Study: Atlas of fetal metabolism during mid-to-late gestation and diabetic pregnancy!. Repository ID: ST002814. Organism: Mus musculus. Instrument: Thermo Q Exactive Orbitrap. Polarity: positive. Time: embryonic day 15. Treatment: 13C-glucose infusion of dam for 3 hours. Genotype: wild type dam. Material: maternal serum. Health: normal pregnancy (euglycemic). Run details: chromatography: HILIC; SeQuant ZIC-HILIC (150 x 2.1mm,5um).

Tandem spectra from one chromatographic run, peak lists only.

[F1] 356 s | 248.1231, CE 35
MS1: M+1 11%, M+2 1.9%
strong (>30%): 116.071
medium (5-30%): 70.066

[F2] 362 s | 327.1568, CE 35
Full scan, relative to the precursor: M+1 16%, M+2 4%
strong (>30%): 212.095

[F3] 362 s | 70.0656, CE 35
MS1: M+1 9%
strong (>30%): 70.066
weak (<5%): 68.050

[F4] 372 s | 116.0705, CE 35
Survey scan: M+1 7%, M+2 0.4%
strong (>30%): 70.066 116.071

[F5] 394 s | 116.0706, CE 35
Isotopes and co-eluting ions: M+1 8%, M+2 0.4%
strong (>30%): 70.066 116.071

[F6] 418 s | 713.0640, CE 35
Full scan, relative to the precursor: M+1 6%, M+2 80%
strong (>30%): 177.043 179.040
medium (5-30%): 71.038 88.064 181.037 283.049 285.046 287.043
weak (<5%): 73.035 90.061 232.044 338.049 340.046

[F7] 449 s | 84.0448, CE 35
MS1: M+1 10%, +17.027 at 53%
strong (>30%): 84.045
medium (5-30%): 56.050

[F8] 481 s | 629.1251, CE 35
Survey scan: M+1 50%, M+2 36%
strong (>30%): 315.066
medium (5-30%): 255.046 271.077 289.087 412.104 456.093 514.099 629.126
weak (<5%): 141.102 424.103 442.115 470.111 486.106 539.130

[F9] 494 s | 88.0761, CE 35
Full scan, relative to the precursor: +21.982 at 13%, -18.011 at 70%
strong (>30%): 72.081
medium (5-30%): 70.311 81.538 82.381

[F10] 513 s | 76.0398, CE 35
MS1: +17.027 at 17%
strong (>30%): 58.066
medium (5-30%): 53.128 54.038 54.153 58.996 62.138 76.040

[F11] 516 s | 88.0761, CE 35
strong (>30%): 72.081
medium (5-30%): 69.963

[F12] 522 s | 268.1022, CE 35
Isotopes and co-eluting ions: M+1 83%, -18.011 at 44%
strong (>30%): 56.896 106.050 109.978 148.960

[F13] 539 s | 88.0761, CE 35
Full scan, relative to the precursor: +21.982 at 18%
strong (>30%): 72.081
medium (5-30%): 53.896 68.248 73.065

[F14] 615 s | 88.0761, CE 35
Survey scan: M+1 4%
strong (>30%): 72.081
medium (5-30%): 50.599 51.187 51.684 59.606 60.822 77.523

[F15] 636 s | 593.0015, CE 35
strong (>30%): 91.284 133.028
medium (5-30%): 53.801 64.524 64.843 85.740 91.290 176.919

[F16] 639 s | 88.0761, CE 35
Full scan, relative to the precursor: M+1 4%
strong (>30%): 50.681 72.081 83.669
medium (5-30%): 51.064 53.052 74.649

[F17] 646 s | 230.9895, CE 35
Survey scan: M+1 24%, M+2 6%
strong (>30%): 61.845 71.057 89.361 91.286 96.165 129.334 141.001 158.027 172.452 198.526

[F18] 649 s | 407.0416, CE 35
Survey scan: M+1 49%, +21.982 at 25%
strong (>30%): 215.016
weak (<5%): 214.984

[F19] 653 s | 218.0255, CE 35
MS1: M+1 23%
strong (>30%): 73.074 176.961 218.027
medium (5-30%): 86.881

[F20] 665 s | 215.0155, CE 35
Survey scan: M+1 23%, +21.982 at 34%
strong (>30%): 91.287 132.042 142.290 215.016
medium (5-30%): 51.392 55.629 63.154 84.266 87.552

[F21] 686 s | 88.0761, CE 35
strong (>30%): 65.862 72.081 76.020 85.735
medium (5-30%): 51.674

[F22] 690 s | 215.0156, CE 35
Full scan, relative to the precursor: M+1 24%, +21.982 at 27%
strong (>30%): 116.054 127.112 212.141 215.016

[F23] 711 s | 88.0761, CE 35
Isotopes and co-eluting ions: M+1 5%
strong (>30%): 61.990 67.298 72.081 79.524 80.085

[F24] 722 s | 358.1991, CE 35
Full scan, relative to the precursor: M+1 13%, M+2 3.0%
strong (>30%): 212.095

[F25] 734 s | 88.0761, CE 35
strong (>30%): 72.081
medium (5-30%): 53.584

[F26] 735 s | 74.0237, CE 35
strong (>30%): 55.180 57.348 59.582 59.968 62.921 63.855

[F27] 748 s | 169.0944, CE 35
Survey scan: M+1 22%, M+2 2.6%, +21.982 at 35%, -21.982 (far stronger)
strong (>30%): 128.954 169.095
medium (5-30%): 55.943 81.071 93.071 107.086 151.087 152.069 165.035

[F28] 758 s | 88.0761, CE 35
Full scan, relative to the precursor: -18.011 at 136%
strong (>30%): 72.081
medium (5-30%): 57.006 57.101 63.748

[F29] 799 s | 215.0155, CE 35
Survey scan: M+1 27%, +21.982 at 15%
strong (>30%): 164.112 203.992

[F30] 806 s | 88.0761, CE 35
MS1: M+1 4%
strong (>30%): 54.163 72.081 82.614 85.356

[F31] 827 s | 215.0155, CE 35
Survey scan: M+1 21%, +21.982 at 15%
strong (>30%): 60.333 81.713 84.177 87.815 91.288 102.090

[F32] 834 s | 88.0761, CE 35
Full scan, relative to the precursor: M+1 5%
strong (>30%): 72.081
medium (5-30%): 53.459 61.259

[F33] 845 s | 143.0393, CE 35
strong (>30%): 120.024
medium (5-30%): 97.008
weak (<5%): 54.007 97.102 102.013 102.943 125.096 134.932

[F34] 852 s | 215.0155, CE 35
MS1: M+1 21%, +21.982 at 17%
strong (>30%): 91.284 111.553 141.748 165.246 165.672 215.016

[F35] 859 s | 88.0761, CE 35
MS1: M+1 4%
strong (>30%): 51.755 72.081 72.749 72.986 74.290

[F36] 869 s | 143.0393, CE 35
strong (>30%): 120.024
medium (5-30%): 97.008 124.938
weak (<5%): 98.061 102.013 120.062 127.928 143.040

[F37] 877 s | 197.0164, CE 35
strong (>30%): 174.000 174.985
medium (5-30%): 143.040 192.011

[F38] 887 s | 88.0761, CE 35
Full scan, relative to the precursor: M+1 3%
strong (>30%): 72.081
medium (5-30%): 51.922 58.535 59.576 69.766 71.962 74.872 81.780

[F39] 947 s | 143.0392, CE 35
strong (>30%): 120.024
medium (5-30%): 97.008
weak (<5%): 97.102 102.014 143.040

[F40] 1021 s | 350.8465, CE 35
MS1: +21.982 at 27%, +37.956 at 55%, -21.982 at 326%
strong (>30%): 160.901
medium (5-30%): 144.927 176.875

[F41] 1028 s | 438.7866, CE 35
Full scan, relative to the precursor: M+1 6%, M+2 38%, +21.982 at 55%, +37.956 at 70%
strong (>30%): 176.875

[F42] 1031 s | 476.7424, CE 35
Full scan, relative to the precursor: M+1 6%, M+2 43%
strong (>30%): 176.875
medium (5-30%): 314.786

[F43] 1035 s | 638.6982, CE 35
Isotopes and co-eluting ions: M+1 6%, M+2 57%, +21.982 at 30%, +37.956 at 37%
strong (>30%): 176.875
medium (5-30%): 314.787
weak (<5%): 176.812

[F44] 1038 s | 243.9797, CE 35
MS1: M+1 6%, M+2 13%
strong (>30%): 62.289 83.315 89.498 91.285 97.371 102.943 103.330 105.014 141.766 170.417 176.875

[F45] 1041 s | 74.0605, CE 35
strong (>30%): 50.117 57.629 61.506 62.694 65.414 66.066 68.531 69.758

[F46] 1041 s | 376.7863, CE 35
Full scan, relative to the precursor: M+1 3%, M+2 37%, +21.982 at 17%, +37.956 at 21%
strong (>30%): 176.875

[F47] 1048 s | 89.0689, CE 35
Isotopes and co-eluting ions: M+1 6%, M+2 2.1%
strong (>30%): 63.973 69.908 72.045

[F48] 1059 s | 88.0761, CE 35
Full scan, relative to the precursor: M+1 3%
strong (>30%): 88.076
medium (5-30%): 70.066
weak (<5%): 52.642 59.597 61.306 61.487 63.593 70.539

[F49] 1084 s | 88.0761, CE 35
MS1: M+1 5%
strong (>30%): 72.081
medium (5-30%): 76.992

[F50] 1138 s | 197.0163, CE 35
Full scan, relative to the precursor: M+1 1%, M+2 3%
strong (>30%): 174.001 174.985
medium (5-30%): 156.973 192.011
weak (<5%): 197.017

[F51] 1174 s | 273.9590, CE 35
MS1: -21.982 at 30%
strong (>30%): 79.195 200.673 256.934 269.273
medium (5-30%): 58.130 158.338

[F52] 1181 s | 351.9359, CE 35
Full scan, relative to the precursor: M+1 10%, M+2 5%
strong (>30%): 64.237 80.641 91.288 120.743 171.135 207.320 316.900 334.910

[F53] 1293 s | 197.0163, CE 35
strong (>30%): 174.001 174.985
medium (5-30%): 192.011
weak (<5%): 155.991 197.017

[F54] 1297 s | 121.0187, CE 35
strong (>30%): 55.135 68.054 71.314 81.070 88.578 91.286 110.010

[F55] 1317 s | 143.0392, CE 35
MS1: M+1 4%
strong (>30%): 120.024
medium (5-30%): 97.008
weak (<5%): 78.997 124.937

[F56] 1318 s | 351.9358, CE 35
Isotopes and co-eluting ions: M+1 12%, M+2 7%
strong (>30%): 79.405 85.469 87.256 91.284 111.727 163.843 316.895 334.910

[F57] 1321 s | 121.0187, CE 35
strong (>30%): 65.050 90.086 97.872 98.926

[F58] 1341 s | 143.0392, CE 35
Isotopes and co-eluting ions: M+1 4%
strong (>30%): 120.024
medium (5-30%): 97.008
weak (<5%): 52.963 102.013

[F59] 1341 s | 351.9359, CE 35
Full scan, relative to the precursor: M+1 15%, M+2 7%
strong (>30%): 60.205 60.755 64.715 66.200 69.527 71.580 71.702 91.287 98.099 103.508 131.552 288.236 316.898

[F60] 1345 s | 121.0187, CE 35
strong (>30%): 53.256 55.650 56.143 71.011 80.975 81.071 84.381

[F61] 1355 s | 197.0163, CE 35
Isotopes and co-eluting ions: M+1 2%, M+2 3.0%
strong (>30%): 174.001 174.985
medium (5-30%): 192.012
weak (<5%): 107.125

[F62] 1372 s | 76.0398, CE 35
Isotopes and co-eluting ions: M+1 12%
strong (>30%): 63.846

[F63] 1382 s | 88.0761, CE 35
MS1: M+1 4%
strong (>30%): 72.081
medium (5-30%): 55.916 77.385

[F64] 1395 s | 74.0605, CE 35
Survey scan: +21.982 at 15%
strong (>30%): 51.391 54.435 63.155 63.946 70.497
